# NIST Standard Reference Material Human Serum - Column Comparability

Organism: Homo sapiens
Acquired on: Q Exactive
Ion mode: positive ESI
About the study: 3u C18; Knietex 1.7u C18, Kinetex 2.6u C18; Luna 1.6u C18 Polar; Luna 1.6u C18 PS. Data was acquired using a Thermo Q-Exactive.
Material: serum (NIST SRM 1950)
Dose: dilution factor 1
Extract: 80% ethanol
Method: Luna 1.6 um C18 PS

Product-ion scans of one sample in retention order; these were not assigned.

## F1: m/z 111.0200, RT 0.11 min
106.0147 9
98.0071 20
97.0094 100
96.0092 11
89.0019 21
88.0231 30
88.0042 100
87.0040 64
79.0180 32
56.9652 23

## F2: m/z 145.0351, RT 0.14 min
138.9910 4
122.0191 65
121.9660 15
120.9807 29
118.9673 7
116.9718 5
102.9702 36
97.0076 6
84.9597 100
56.9652 5

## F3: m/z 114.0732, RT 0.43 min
91.0573 100
86.0600 6
73.0470 18
72.0446 5

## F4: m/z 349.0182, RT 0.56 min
349.0175 100
305.0263 47
263.0689 3
261.0379 27
259.0222 7
246.0149 5
233.0430 70
233.0077 4
231.9974 5
219.0275 6
215.0323 8
207.9752 16
205.0112 6
202.9960 4
199.0487 15
191.0319 4
187.0019 6
177.9543 3
176.9560 4
174.9915 3
165.0667 3
161.9957 4
140.9951 4
134.0594 4
114.0008 40
112.0995 20
86.0068 3
70.0653 5

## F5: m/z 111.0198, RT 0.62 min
106.0146 9
98.0070 21
97.0094 100
96.0092 13
89.0018 22
88.0231 40
88.0042 97
87.0040 65
86.0181 6
79.0179 40
77.0128 9
56.9652 35

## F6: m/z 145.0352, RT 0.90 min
138.9913 4
122.0191 65
121.9660 8
120.9807 26
118.9673 5
102.9701 32
97.0075 6
84.9597 100
56.9652 5

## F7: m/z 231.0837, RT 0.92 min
231.0836 100
215.9772 3
213.9230 2
210.9713 9
208.9552 1
208.8823 1
208.0037 3
192.9611 19
184.9561 3
179.9717 8
177.9930 2
173.0788 2
166.9455 2
164.9664 6
161.9608 8
149.9404 2
146.9612 12
128.9507 12
127.9639 1
113.9636 2
107.9506 1
84.9597 2
55.9348 2

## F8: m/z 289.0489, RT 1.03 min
280.0672 3
279.0646 47
262.0585 7
261.0542 100
243.0432 7
237.9082 9
235.0750 13
233.0597 6
222.0435 3
217.0647 19
215.0489 8
206.0486 4
192.0329 16
174.0226 5
84.9596 6
56.9651 7

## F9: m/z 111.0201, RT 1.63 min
106.0147 8
98.0071 23
97.0094 97
96.0092 9
89.0019 23
88.0231 37
88.0042 100
87.0040 53
79.0180 39
77.0128 4
56.9652 28

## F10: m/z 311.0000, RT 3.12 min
305.9942 59
304.7353 3
287.9841 100
287.9542 3
269.9721 5
226.0386 35
208.0285 17
175.9778 3
118.9660 4

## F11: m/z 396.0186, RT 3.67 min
334.0344 7
331.0484 15
320.0564 7
317.0283 4
316.0249 56
315.0479 5
314.0450 56
313.0374 33
306.0756 8
303.0523 7
302.0453 100
301.0377 5
300.0294 4
288.0649 6
287.0580 18
286.0507 27
284.0353 6
271.0360 4
270.0555 31
269.0479 26
243.0454 4
214.1210 24
213.1134 22
213.0193 6
197.0948 5
196.0166 19
195.0087 13
118.0862 8

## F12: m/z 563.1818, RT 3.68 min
303.1089 40
286.1015 8
285.0986 100
284.0975 4
228.0627 5
210.0519 14
130.0951 20
129.0867 8

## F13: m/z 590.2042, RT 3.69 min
313.1231 9
312.1198 100
301.0722 12
191.0872 3
190.0838 71
168.1018 24
146.0940 4
124.1119 8

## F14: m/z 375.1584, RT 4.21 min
375.1585 32
177.0853 20
176.0817 100
149.0544 4
148.0868 7
148.0503 26

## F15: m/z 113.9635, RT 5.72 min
113.9637 9
108.9581 14
100.0243 4
100.0058 18
99.0059 32
96.0808 4
91.0572 8
91.0007 23
90.9476 39
90.0007 29
83.0604 12
80.0345 33
72.9373 52
71.9405 3
71.0293 100
59.0608 3
55.9348 13

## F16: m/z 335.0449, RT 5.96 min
288.0381 11
250.0282 7
227.0805 8
211.9761 100
206.0664 10
193.9657 52
183.0502 14
114.9761 6
105.0333 13
97.0207 5
94.0179 5
75.0266 6
69.0338 5

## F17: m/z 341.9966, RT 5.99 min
277.9532 26
221.0128 6
199.0000 3
197.9973 92
179.9867 100

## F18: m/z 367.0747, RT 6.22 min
343.8825 16
332.2598 4
315.8846 8
315.2328 7
273.0190 7
265.0157 6
259.0412 5
247.0052 8
186.1003 7
185.0962 100
184.0892 5
113.9618 4
113.9540 3
66.0652 3
59.0495 3
57.0339 17

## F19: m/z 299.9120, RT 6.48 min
283.2831 14
283.1758 10
282.2784 100
276.8964 31
258.8849 12
253.8803 74
241.8805 9
235.8702 38
230.0172 7
229.9932 7
225.8869 41
219.8220 6
215.9017 40
213.8857 9
207.8745 8
197.8909 14
133.0856 9
111.0134 5
108.8628 7
106.8720 6
89.0599 26
53.0252 5

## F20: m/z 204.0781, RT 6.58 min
194.9827 24
186.9564 4
181.9506 33
176.9718 48
163.9399 39
153.9554 14
150.9691 4
149.0233 100
146.9613 60
136.9539 4
135.9451 18
132.9820 9
132.9581 4
131.9743 23
128.9508 60
125.9610 4
123.9454 16
113.9634 27
105.9347 4
90.9478 10
88.9684 10
72.9374 4
57.0703 24
55.9348 20

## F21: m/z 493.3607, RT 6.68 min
340.8979 6
339.8107 7
266.1730 30
251.1821 7
250.1774 100
184.0730 43
104.1076 7
78.9627 5
70.8976 5

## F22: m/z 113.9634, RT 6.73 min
113.9637 4
108.9581 7
100.0241 6
100.0057 16
99.0058 28
96.0806 3
91.0574 6
91.0007 23
90.9476 16
90.0006 26
83.0604 14
80.0344 39
72.9374 19
71.0293 100
55.9348 6

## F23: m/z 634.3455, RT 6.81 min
339.2317 37
297.1230 7
296.1207 68
284.1722 8
283.1686 100
253.0786 5
175.1118 10
147.1165 4
121.1010 4

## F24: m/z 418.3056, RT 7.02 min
418.3069 26
132.0766 100
114.0659 4
90.0549 25

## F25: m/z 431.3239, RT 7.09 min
431.3248 100
312.2971 11
311.2938 26
241.8465 2
220.9064 2
87.0326 3
86.0318 3
85.0283 21

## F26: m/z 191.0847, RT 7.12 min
191.0840 100
173.0726 2
167.9772 6
167.9639 3
166.9877 3
159.9694 11
158.9611 3
154.9898 2
149.0816 8
148.9767 8
146.9608 3
144.9817 3
141.9582 6
139.9819 6
131.9742 30
128.9502 2
128.0187 7
123.9722 4
123.9640 7
123.0908 2
121.9658 8
116.9654 2
113.9635 31
105.9625 9
96.9949 9
90.9476 2
72.9373 8
71.0606 19

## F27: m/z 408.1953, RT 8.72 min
376.1924 4
336.1686 8
335.1658 100
334.1583 11
333.1504 11
265.2704 4
264.2685 24
220.9348 3
184.0730 61
124.9996 8
90.9768 5
86.0964 10
71.0857 3
57.0703 5

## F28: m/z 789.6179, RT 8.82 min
185.0767 10
184.0732 100
124.9996 5
86.0964 11

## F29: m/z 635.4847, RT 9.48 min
635.4879 100
527.8676 3
363.1828 3
251.1964 3
184.0738 4
109.0781 3

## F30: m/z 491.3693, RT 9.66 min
491.3702 37
303.2285 12
239.1615 13
211.1301 100

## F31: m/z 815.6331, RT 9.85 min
185.0768 12
184.0732 100
124.9997 5
86.0964 11

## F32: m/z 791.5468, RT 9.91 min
186.0771 9
185.0768 17
184.0732 100
146.9815 8
124.9998 4
86.0964 18

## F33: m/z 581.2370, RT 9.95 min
470.4073 6
424.4967 6
299.1388 37
297.1230 7
295.1068 11
284.1139 7
283.1068 100
279.2443 5
255.1130 9
253.0975 26
251.1196 6
241.0967 83
240.0893 7
229.0963 8
226.0744 20
225.1025 6
179.1411 6
75.0554 4

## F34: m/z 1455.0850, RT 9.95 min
697.5259 4
638.4562 10
514.4595 13
184.0731 100
146.9815 20
86.0965 27

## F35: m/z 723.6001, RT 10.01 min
723.6027 100
664.4725 12
651.7936 2
541.4811 3
540.4726 26
361.8068 2
323.0460 2
184.0737 12
181.0443 2
146.9817 15
111.1034 2
86.0964 15
63.0103 2

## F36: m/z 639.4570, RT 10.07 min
639.4558 100
621.4432 6
441.2677 6
361.2332 19
359.2166 28
299.2213 5
295.1098 6
284.1068 5
283.1075 80
241.0964 34
104.0506 4
81.0699 4

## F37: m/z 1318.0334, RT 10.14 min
1125.7468 5
724.5447 6
723.5427 64
664.4691 44
541.4772 15
540.4741 100
288.3275 4
233.1447 4
146.9816 48
86.0966 51
78.9115 3
64.9387 3

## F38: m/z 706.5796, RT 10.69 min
706.5792 100
544.5293 8
526.5164 11
496.5095 8
270.7165 5
182.9175 5
157.0831 5
80.9301 4

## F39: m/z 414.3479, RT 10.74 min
414.3484 58
205.1218 10
191.1065 34
175.0760 5
165.0910 11
152.0821 5
151.0753 100
150.0676 30
95.0857 5
84.9041 4
78.0429 4

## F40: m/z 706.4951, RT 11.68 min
663.4553 12
608.3920 7
607.3949 46
552.3271 8
551.3295 39
496.2659 10
495.2651 100
459.7043 5
439.2044 43
383.1403 26
327.0795 10
298.7762 6
296.9512 6
119.0661 5
77.0590 5

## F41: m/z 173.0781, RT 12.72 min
173.0784 100
131.0814 2
114.9624 1
113.0707 2
112.0869 2
103.9431 1
88.0759 1
87.0916 1
85.0757 2
71.0606 2
59.0607 4
58.0653 1

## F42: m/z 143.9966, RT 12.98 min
121.9660 22
88.0231 65
84.9597 9
79.0179 100
70.0127 12
62.9293 4
56.9652 13

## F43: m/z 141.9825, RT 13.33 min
139.9881 3
137.9708 8
131.9741 75
128.9506 3
120.0235 25
119.9605 4
118.9676 17
116.9719 7
113.9636 100
108.9583 15
101.9500 4
97.0284 3
97.0077 5
90.9476 39
88.0231 50
79.0180 44
72.9373 52
70.0128 3
56.9652 5
56.9427 14
55.9348 4

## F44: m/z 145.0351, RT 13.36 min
138.9914 3
122.0191 100
121.9660 28
120.9807 23
118.9671 4
102.9702 30
97.0075 9
84.9597 84
62.9294 5
56.9652 4

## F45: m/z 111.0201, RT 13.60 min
106.0147 11
98.0070 20
97.0094 100
96.0092 14
89.0019 21
88.0231 44
88.0042 92
87.0040 78
79.0179 42
77.9988 3
70.0126 5
56.9652 32

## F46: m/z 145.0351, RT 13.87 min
138.9915 4
122.0192 75
121.9661 16
120.9808 28
118.9674 7
116.9720 4
102.9702 35
97.0077 6
84.9598 100
62.9294 4
56.9652 5

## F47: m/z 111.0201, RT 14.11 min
106.0147 8
98.0071 18
97.0095 100
96.0092 10
89.0019 19
88.0231 41
88.0042 99
87.0040 59
79.0180 36
70.0127 4
56.9652 28

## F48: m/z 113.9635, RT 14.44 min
108.9582 5
93.0366 3
91.0573 100
90.9476 13
73.0470 18
72.9373 17
55.9348 19
